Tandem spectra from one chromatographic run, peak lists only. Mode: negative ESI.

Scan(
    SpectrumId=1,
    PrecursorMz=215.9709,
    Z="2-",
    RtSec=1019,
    data=[
    (125.8725, 100),
    (126.8802, 7),
    (156.8942, 4),
    (157.8625, 25),
    (172.9924, 5),
    (219.1004, 5)
]
)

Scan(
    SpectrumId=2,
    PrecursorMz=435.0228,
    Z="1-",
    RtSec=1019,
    data=[
    (215.9167, 1),
    (215.9418, 4),
    (233.0084, 1),
    (306.9989, 1),
    (327.0074, 2),
    (347.0111, 2),
    (374.9908, 1),
    (395.0096, 1),
    (415.0176, 3),
    (435.0234, 100)
]
)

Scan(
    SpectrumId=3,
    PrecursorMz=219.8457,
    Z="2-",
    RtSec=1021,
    data=[
    (60.7810, 1),
    (129.8662, 2),
    (143.8981, 2),
    (158.8854, 1),
    (159.8939, 3),
    (160.8416, 26),
    (201.8351, 1),
    (202.8869, 1),
    (215.7828, 3),
    (219.8455, 100)
]
)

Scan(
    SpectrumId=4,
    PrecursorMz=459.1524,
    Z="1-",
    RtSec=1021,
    data=[
    (245.0911, 100),
    (459.1519, 27)
]
)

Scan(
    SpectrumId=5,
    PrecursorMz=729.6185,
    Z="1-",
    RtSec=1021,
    data=[
    (60.9374, 58),
    (99.0752, 33),
    (301.7049, 100),
    (324.9464, 32),
    (701.3755, 42),
    (715.6961, 35)
]
)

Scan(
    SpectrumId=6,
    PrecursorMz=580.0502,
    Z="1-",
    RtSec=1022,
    data=[
    (218.1302, 4),
    (347.0293, 1),
    (367.0354, 9),
    (471.0294, 1),
    (491.0428, 1),
    (540.0332, 1),
    (559.0400, 1),
    (560.0456, 2),
    (580.0502, 100)
]
)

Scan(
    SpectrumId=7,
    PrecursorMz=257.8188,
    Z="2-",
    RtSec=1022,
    data=[
    (219.8455, 45),
    (221.8424, 100)
]
)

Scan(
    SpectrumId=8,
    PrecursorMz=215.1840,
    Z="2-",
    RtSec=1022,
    data=[
    (125.8724, 100),
    (126.8804, 6),
    (128.9954, 7),
    (157.8625, 30),
    (159.0421, 5),
    (166.9920, 13),
    (182.8587, 19),
    (194.9872, 20),
    (195.0067, 7),
    (219.1005, 5)
]
)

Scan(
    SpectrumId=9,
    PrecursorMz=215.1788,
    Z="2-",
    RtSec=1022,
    data=[
    (60.5776, 5),
    (125.8725, 100),
    (126.8798, 5),
    (128.9947, 5),
    (153.1281, 4),
    (157.8626, 26),
    (159.0414, 6),
    (166.9920, 14),
    (182.8591, 22),
    (194.9870, 24),
    (195.0059, 5),
    (197.1178, 4),
    (219.3646, 9)
]
)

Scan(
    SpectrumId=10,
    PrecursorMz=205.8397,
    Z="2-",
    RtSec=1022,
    data=[
    (125.8724, 100),
    (157.8625, 24),
    (160.8416, 27),
    (161.8495, 27),
    (162.8930, 4)
]
)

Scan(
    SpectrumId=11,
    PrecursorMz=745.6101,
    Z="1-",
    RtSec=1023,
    data=[
    (57.4037, 20),
    (60.6159, 32),
    (75.9236, 21),
    (81.0909, 20),
    (175.2963, 18),
    (188.7094, 22),
    (188.7291, 22),
    (218.1576, 100)
]
)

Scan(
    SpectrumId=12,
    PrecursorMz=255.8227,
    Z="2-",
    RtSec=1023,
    data=[
    (219.8455, 100)
]
)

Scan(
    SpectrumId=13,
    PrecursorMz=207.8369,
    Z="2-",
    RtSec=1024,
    data=[
    (125.8724, 53),
    (127.8695, 100),
    (157.8627, 14),
    (159.8596, 26),
    (161.8851, 4),
    (162.8386, 40),
    (163.8465, 41),
    (207.8380, 5)
]
)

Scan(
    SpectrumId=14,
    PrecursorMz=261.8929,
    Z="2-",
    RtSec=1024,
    data=[
    (99.9246, 10),
    (153.8681, 10),
    (160.8416, 79),
    (162.8380, 4),
    (184.8755, 4),
    (202.8873, 7),
    (210.8923, 9),
    (219.0188, 5),
    (219.8455, 100),
    (220.8537, 8),
    (223.8397, 18),
    (224.9082, 7),
    (225.7987, 8),
    (228.9028, 17),
    (242.9185, 21),
    (243.8084, 12),
    (246.8694, 42),
    (261.8927, 55)
]
)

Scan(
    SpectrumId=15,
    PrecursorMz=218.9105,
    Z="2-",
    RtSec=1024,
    data=[
    (127.8694, 9),
    (129.8666, 11),
    (132.9896, 10),
    (142.8975, 14),
    (143.8977, 8),
    (154.9918, 8),
    (157.8851, 10),
    (158.8925, 17),
    (159.8932, 11),
    (160.8417, 100),
    (170.9867, 20),
    (174.9894, 65),
    (175.0369, 8),
    (178.9930, 29),
    (190.9930, 13),
    (198.9819, 32),
    (198.9993, 33),
    (201.8345, 9)
]
)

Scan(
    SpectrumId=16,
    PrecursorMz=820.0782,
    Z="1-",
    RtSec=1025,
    data=[
    (60.9403, 42),
    (102.9742, 16),
    (301.7106, 24),
    (313.8168, 16),
    (400.0257, 17),
    (444.9037, 17),
    (516.1445, 15),
    (701.7966, 35),
    (820.0726, 100)
]
)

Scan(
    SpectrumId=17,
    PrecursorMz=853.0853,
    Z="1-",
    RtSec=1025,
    data=[
    (213.0149, 32),
    (218.9193, 16),
    (222.2176, 21),
    (292.2819, 19),
    (448.0057, 20),
    (471.3828, 20),
    (853.0906, 100)
]
)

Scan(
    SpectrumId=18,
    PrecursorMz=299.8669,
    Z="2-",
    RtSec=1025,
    data=[
    (68.9946, 6),
    (112.9848, 18),
    (187.9418, 5),
    (219.8456, 20),
    (221.8428, 44),
    (246.8698, 11),
    (248.8666, 23),
    (260.8855, 15),
    (261.8928, 47),
    (262.8821, 31),
    (263.8900, 100),
    (299.8677, 4)
]
)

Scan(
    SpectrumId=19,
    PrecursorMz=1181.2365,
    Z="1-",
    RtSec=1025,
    data=[
    (276.6972, 30),
    (324.1860, 31),
    (620.8168, 37),
    (705.1625, 54),
    (1181.2209, 100)
]
)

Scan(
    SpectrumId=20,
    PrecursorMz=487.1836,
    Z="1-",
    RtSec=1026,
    data=[
    (73.0397, 63),
    (85.0393, 6),
    (173.0584, 7),
    (215.0429, 23),
    (215.0692, 18),
    (259.1068, 100),
    (487.1833, 79)
]
)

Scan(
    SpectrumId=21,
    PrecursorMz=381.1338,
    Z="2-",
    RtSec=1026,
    data=[
    (60.5883, 4),
    (71.9421, 2),
    (96.9589, 7),
    (117.3242, 2),
    (154.0529, 11),
    (160.8413, 3),
    (208.0753, 10),
    (219.0023, 7),
    (240.0648, 10),
    (300.9924, 3),
    (314.9907, 2),
    (320.9932, 6),
    (340.9800, 12),
    (360.9904, 10),
    (381.1339, 100)
]
)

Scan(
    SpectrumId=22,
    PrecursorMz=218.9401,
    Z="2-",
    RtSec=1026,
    data=[
    (60.9445, 11),
    (60.9476, 6),
    (61.9876, 6),
    (129.8667, 8),
    (142.8977, 10),
    (143.8979, 7),
    (154.9922, 7),
    (158.8926, 20),
    (159.8931, 9),
    (160.8416, 100),
    (170.9873, 17),
    (174.9892, 44),
    (175.0371, 10),
    (178.9924, 21),
    (190.9928, 14),
    (198.9821, 35),
    (198.9998, 23),
    (201.8349, 12)
]
)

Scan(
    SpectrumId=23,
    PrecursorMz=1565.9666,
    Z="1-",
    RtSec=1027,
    data=[
    (122.5650, 35),
    (234.2178, 34),
    (255.9921, 44),
    (262.9494, 34),
    (301.6509, 100),
    (337.8980, 35),
    (566.1003, 32),
    (710.6774, 75),
    (1262.1562, 34),
    (1405.9619, 40)
]
)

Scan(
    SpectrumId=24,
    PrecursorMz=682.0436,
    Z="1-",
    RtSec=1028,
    data=[
    (92.9948, 4),
    (143.0108, 24),
    (213.0147, 38),
    (229.0085, 4),
    (453.0339, 100),
    (650.0508, 14),
    (682.0434, 49)
]
)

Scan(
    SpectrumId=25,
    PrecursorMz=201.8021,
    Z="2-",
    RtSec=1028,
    data=[
    (159.8934, 44),
    (164.8357, 100),
    (166.8328, 31),
    (201.8020, 86)
]
)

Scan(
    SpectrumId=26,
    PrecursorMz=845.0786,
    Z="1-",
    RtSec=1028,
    data=[
    (111.8510, 32),
    (122.0915, 32),
    (180.1828, 35),
    (236.8154, 34),
    (268.0721, 31),
    (271.7350, 33),
    (845.0808, 100)
]
)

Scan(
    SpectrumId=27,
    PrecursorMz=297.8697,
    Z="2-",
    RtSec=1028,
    data=[
    (219.8455, 42),
    (246.8692, 19),
    (260.8853, 26),
    (261.8928, 100)
]
)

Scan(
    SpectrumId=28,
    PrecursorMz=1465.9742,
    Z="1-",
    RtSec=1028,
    data=[
    (264.0099, 33),
    (301.7081, 100),
    (709.0746, 91),
    (1098.3634, 44)
]
)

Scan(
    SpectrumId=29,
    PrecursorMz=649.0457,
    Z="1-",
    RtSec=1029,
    data=[
    (56.8959, 1),
    (60.9360, 1),
    (60.9394, 2),
    (213.0149, 3),
    (327.0071, 2),
    (347.0131, 3),
    (367.0192, 2),
    (387.0221, 2),
    (434.0275, 1),
    (435.0233, 22),
    (580.0497, 3),
    (629.0423, 3),
    (649.0462, 100)
]
)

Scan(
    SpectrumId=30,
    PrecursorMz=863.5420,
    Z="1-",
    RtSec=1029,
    data=[
    (60.9362, 74),
    (60.9396, 67),
    (118.0286, 32),
    (213.0144, 100),
    (398.8931, 34),
    (702.2251, 68)
]
)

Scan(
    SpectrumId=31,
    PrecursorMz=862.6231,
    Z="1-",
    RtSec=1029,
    data=[
    (62.0500, 30),
    (129.1341, 29),
    (213.0141, 100),
    (218.9240, 95),
    (218.9494, 66)
]
)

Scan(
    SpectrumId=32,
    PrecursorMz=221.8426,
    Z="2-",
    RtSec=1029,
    data=[
    (121.0285, 2),
    (161.8936, 2),
    (162.8386, 34),
    (176.8368, 5),
    (203.8320, 2),
    (217.4910, 1),
    (217.5166, 2),
    (221.8425, 100)
]
)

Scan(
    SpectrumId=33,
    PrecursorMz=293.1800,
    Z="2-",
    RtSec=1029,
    data=[
    (96.9592, 46),
    (217.4960, 6),
    (252.9872, 4),
    (272.9990, 5),
    (293.1797, 100)
]
)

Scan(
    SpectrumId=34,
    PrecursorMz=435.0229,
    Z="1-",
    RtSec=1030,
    data=[
    (215.9788, 5),
    (278.9863, 1),
    (307.0011, 1),
    (327.0060, 3),
    (347.0129, 2),
    (367.0161, 1),
    (374.9877, 1),
    (395.0049, 1),
    (415.0167, 1),
    (435.0233, 100)
]
)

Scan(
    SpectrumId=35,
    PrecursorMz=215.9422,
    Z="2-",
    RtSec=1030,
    data=[
    (125.8724, 100),
    (126.8806, 8),
    (157.8625, 29),
    (172.9928, 5)
]
)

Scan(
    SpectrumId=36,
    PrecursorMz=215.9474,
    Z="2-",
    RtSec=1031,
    data=[
    (125.8724, 100),
    (126.8805, 8),
    (156.8944, 4),
    (157.8628, 26),
    (172.9927, 6),
    (219.0887, 4)
]
)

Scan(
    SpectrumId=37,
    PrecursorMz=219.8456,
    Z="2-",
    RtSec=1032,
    data=[
    (129.8665, 3),
    (143.8982, 2),
    (158.8858, 1),
    (159.8940, 3),
    (160.8416, 27),
    (184.8764, 1),
    (201.8340, 3),
    (202.8871, 1),
    (219.8455, 100)
]
)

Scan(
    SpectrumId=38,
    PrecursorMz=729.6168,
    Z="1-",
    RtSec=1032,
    data=[
    (60.9353, 39),
    (60.9387, 49),
    (120.1010, 37),
    (120.9659, 34),
    (301.7033, 100),
    (382.4156, 31),
    (701.2037, 35)
]
)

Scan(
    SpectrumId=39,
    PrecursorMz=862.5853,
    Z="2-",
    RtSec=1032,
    data=[
    (60.9360, 100),
    (85.4998, 41),
    (86.4087, 44),
    (99.8907, 45),
    (103.9774, 40),
    (109.8348, 36),
    (130.5365, 41),
    (146.1662, 37),
    (200.0949, 43),
    (213.0146, 90),
    (378.7260, 39),
    (401.2055, 39),
    (701.6112, 44),
    (701.7307, 63)
]
)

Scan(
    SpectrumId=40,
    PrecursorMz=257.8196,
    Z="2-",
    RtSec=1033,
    data=[
    (219.8455, 47),
    (221.8425, 100)
]
)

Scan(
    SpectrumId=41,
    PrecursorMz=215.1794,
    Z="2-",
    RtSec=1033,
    data=[
    (122.8933, 4),
    (125.8725, 100),
    (126.8797, 8),
    (128.9948, 5),
    (153.1278, 5),
    (157.8624, 28),
    (159.0425, 5),
    (166.9920, 13),
    (170.8704, 5),
    (182.8600, 25),
    (194.9871, 20),
    (195.0065, 5),
    (197.1183, 5),
    (219.1021, 6)
]
)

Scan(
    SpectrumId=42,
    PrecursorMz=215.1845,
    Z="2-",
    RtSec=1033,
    data=[
    (60.9467, 4),
    (125.8724, 100),
    (126.8801, 7),
    (128.9949, 8),
    (157.8626, 28),
    (159.0418, 5),
    (166.9929, 15),
    (182.8591, 24),
    (186.9996, 4),
    (194.9872, 25),
    (195.0065, 7),
    (197.1182, 5)
]
)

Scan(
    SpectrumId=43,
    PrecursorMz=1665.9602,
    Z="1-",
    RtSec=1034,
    data=[
    (155.6098, 21),
    (191.7038, 21),
    (205.0454, 26),
    (216.2543, 21),
    (533.7977, 25),
    (712.2507, 100),
    (737.5527, 26)
]
)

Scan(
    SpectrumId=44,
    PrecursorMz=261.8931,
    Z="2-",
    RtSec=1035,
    data=[
    (60.9393, 4),
    (99.9247, 13),
    (153.8682, 13),
    (160.8416, 85),
    (162.8388, 6),
    (184.8764, 5),
    (202.8873, 8),
    (210.8924, 7),
    (219.8455, 100),
    (220.8531, 6),
    (223.8396, 24),
    (224.9077, 7),
    (225.7986, 12),
    (228.9033, 22),
    (242.9183, 21),
    (243.8094, 13),
    (246.8692, 40),
    (261.8930, 48)
]
)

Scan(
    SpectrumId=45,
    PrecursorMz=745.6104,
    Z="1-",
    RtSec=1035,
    data=[
    (117.1492, 9),
    (215.2468, 100),
    (215.2731, 26),
    (281.2483, 10),
    (333.1415, 10),
    (529.1877, 9),
    (584.6243, 9)
]
)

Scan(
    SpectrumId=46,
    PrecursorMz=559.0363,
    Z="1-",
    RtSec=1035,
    data=[
    (136.1825, 1),
    (348.8441, 1),
    (519.0182, 2),
    (539.0161, 2),
    (559.0356, 100)
]
)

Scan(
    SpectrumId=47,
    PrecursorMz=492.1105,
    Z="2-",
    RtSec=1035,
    data=[
    (52.2683, 6),
    (60.5855, 6),
    (60.5888, 7),
    (82.4730, 7),
    (101.0274, 7),
    (121.2787, 6),
    (166.8659, 7),
    (184.8763, 13),
    (202.8422, 14),
    (202.8868, 15),
    (219.0387, 30),
    (220.8536, 100),
    (456.1328, 60),
    (492.1096, 9)
]
)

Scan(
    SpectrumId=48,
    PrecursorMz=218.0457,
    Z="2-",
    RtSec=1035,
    data=[
    (127.8695, 100),
    (128.8774, 7),
    (158.8467, 12),
    (159.8597, 27),
    (174.9900, 9),
    (198.9820, 5),
    (199.0001, 4)
]
)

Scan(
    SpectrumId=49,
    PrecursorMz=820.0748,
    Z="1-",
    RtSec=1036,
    data=[
    (187.1449, 13),
    (205.9364, 16),
    (327.9557, 13),
    (331.3988, 14),
    (385.1888, 14),
    (820.0786, 100)
]
)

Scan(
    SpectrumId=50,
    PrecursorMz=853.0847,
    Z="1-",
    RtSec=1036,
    data=[
    (218.1673, 100),
    (239.7329, 16),
    (326.7535, 16),
    (407.2288, 17),
    (750.2348, 16),
    (759.9521, 18),
    (853.0917, 98)
]
)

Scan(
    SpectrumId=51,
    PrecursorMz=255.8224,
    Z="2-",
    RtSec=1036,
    data=[
    (219.8454, 100)
]
)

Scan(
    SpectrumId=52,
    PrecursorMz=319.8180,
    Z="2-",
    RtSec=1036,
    data=[
    (99.9249, 17),
    (134.8940, 17),
    (153.8687, 13),
    (160.8415, 100),
    (162.8384, 17),
    (217.1116, 25),
    (225.7983, 29),
    (243.8091, 25),
    (278.9861, 5),
    (283.7960, 7),
    (298.9956, 6),
    (301.8048, 14)
]
)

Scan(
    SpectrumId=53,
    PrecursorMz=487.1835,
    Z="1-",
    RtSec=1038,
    data=[
    (60.9447, 6),
    (73.0397, 72),
    (85.0399, 6),
    (173.0582, 11),
    (215.0456, 34),
    (215.0718, 14),
    (259.1069, 100),
    (426.9908, 4),
    (466.9988, 4),
    (487.1833, 68)
]
)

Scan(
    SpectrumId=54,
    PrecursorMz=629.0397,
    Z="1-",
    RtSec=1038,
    data=[
    (54.0400, 1),
    (128.8531, 2),
    (199.2262, 1),
    (219.1081, 5),
    (347.0153, 2),
    (609.0317, 2),
    (629.0399, 100)
]
)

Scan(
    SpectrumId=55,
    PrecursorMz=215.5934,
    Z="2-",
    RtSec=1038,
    data=[
    (125.8725, 100),
    (126.8804, 7),
    (157.8627, 27),
    (166.9930, 6),
    (182.8591, 7),
    (194.9876, 10),
    (219.1129, 4)
]
)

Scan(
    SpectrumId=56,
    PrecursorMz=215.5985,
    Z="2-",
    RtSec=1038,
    data=[
    (125.8724, 100),
    (126.8803, 6),
    (157.8625, 25),
    (166.9923, 7),
    (170.8706, 4),
    (182.8589, 5),
    (194.9872, 9),
    (219.3138, 7)
]
)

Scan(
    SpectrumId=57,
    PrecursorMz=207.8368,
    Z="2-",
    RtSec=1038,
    data=[
    (125.8724, 52),
    (127.8695, 100),
    (157.8625, 13),
    (159.8595, 27),
    (161.8851, 5),
    (162.8386, 43),
    (163.8465, 43),
    (207.8376, 7)
]
)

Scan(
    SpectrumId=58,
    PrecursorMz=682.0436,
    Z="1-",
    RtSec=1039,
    data=[
    (60.9413, 6),
    (143.0105, 14),
    (213.0143, 30),
    (367.0162, 4),
    (453.0338, 100),
    (453.1072, 5),
    (650.0536, 12),
    (682.0436, 71)
]
)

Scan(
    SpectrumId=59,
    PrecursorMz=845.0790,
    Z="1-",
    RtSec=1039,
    data=[
    (77.8877, 34),
    (162.9794, 33),
    (190.9286, 35),
    (214.1841, 39),
    (305.9861, 36),
    (365.7972, 44),
    (403.7365, 36),
    (505.4627, 45),
    (552.1167, 36),
    (845.0787, 100)
]
)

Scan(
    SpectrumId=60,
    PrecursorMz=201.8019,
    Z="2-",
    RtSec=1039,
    data=[
    (159.8933, 47),
    (164.8357, 100),
    (166.8327, 31),
    (201.8019, 82)
]
)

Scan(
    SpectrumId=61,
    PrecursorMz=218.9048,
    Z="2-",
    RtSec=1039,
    data=[
    (60.8471, 10),
    (61.9873, 10),
    (129.8665, 10),
    (132.9901, 12),
    (142.8975, 11),
    (154.9921, 11),
    (158.8926, 22),
    (160.8414, 100),
    (170.9875, 21),
    (174.9896, 57),
    (178.9924, 19),
    (186.8877, 11),
    (190.9927, 14),
    (198.9821, 31),
    (198.9996, 27),
    (201.8352, 15),
    (215.3500, 16),
    (215.3754, 66)
]
)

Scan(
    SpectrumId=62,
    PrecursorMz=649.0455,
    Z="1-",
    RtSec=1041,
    data=[
    (67.0158, 1),
    (67.9052, 1),
    (213.0147, 2),
    (327.0057, 1),
    (347.0112, 3),
    (367.0151, 2),
    (387.0243, 2),
    (435.0235, 21),
    (580.0493, 2),
    (629.0339, 2),
    (649.0461, 100)
]
)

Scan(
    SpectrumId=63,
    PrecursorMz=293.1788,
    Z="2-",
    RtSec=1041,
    data=[
    (96.9592, 49),
    (217.5055, 4),
    (250.9432, 2),
    (252.9893, 4),
    (272.9995, 5),
    (293.1797, 100)
]
)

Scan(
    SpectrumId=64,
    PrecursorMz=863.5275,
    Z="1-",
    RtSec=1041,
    data=[
    (100.9519, 18),
    (109.0322, 20),
    (142.1413, 20),
    (213.0146, 74),
    (218.9353, 100),
    (270.1308, 23),
    (317.8736, 22),
    (460.4708, 26),
    (533.3598, 20),
    (636.7918, 24),
    (759.7219, 22)
]
)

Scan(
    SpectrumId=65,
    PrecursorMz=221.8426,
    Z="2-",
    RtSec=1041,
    data=[
    (121.0288, 2),
    (145.8990, 1),
    (161.8931, 2),
    (162.8386, 33),
    (176.8367, 5),
    (203.8316, 2),
    (217.4262, 2),
    (221.8425, 100)
]
)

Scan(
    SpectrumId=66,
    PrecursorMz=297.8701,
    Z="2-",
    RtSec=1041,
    data=[
    (217.4179, 6),
    (219.8454, 45),
    (228.9040, 5),
    (246.8693, 21),
    (260.8850, 29),
    (261.8929, 100),
    (297.8704, 4)
]
)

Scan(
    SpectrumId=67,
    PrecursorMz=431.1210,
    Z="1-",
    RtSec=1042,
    data=[
    (143.0498, 4),
    (171.0561, 8),
    (173.0578, 37),
    (199.0374, 66),
    (231.0088, 6),
    (231.0752, 100),
    (370.9893, 4),
    (390.9943, 9),
    (411.0014, 12),
    (431.1159, 20)
]
)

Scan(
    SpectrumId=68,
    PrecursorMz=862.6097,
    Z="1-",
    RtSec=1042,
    data=[
    (169.9128, 73),
    (213.0149, 100),
    (341.3826, 70),
    (563.6754, 74)
]
)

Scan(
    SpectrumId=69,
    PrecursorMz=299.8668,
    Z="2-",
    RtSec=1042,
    data=[
    (68.9947, 5),
    (112.9848, 18),
    (187.9416, 6),
    (215.9466, 18),
    (219.8455, 21),
    (221.8425, 42),
    (246.8700, 8),
    (248.8661, 21),
    (260.8854, 12),
    (261.8930, 50),
    (262.8821, 30),
    (263.8900, 100),
    (299.8668, 5)
]
)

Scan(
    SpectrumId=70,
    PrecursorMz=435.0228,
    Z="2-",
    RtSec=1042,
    data=[
    (60.7568, 1),
    (128.8046, 1),
    (150.5633, 1),
    (215.9186, 1),
    (215.9456, 4),
    (300.3155, 1),
    (327.0056, 2),
    (347.0143, 2),
    (374.9893, 1),
    (395.0052, 1),
    (415.0175, 2),
    (435.0233, 100)
]
)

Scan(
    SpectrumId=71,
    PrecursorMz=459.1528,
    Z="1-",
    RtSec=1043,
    data=[
    (219.1053, 7),
    (245.0911, 100),
    (459.1518, 28)
]
)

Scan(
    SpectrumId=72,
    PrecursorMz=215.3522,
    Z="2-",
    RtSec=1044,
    data=[
    (125.8725, 100),
    (126.8804, 9),
    (128.9949, 4),
    (157.8626, 30),
    (166.9927, 9),
    (170.8702, 4),
    (182.8588, 15),
    (194.9872, 13),
    (195.0067, 4),
    (219.1045, 6)
]
)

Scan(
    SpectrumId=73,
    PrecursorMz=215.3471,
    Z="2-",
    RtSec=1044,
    data=[
    (125.8725, 100),
    (126.8802, 8),
    (157.8625, 27),
    (166.9928, 11),
    (182.8596, 16),
    (194.9874, 17),
    (195.0066, 4),
    (218.9835, 9)
]
)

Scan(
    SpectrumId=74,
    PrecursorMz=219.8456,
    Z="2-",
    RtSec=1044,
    data=[
    (129.8667, 3),
    (143.8986, 2),
    (158.8846, 2),
    (159.8937, 3),
    (160.8416, 24),
    (184.8764, 1),
    (187.8887, 1),
    (201.8345, 3),
    (202.8867, 1),
    (219.8455, 100)
]
)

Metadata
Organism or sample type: Danio rerio
Mass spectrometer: Thermo Q Exactive HF-X Orbitrap
Sample: material: muscle; time: 4 weeks; genotype: wild type; method: reversed phase C18, positive/negative switching, lipidomics; chromatography: Reversed phase; ACQUITY UPLC BEH C18 (100 x 2.1mm,1.7um)
Dataset: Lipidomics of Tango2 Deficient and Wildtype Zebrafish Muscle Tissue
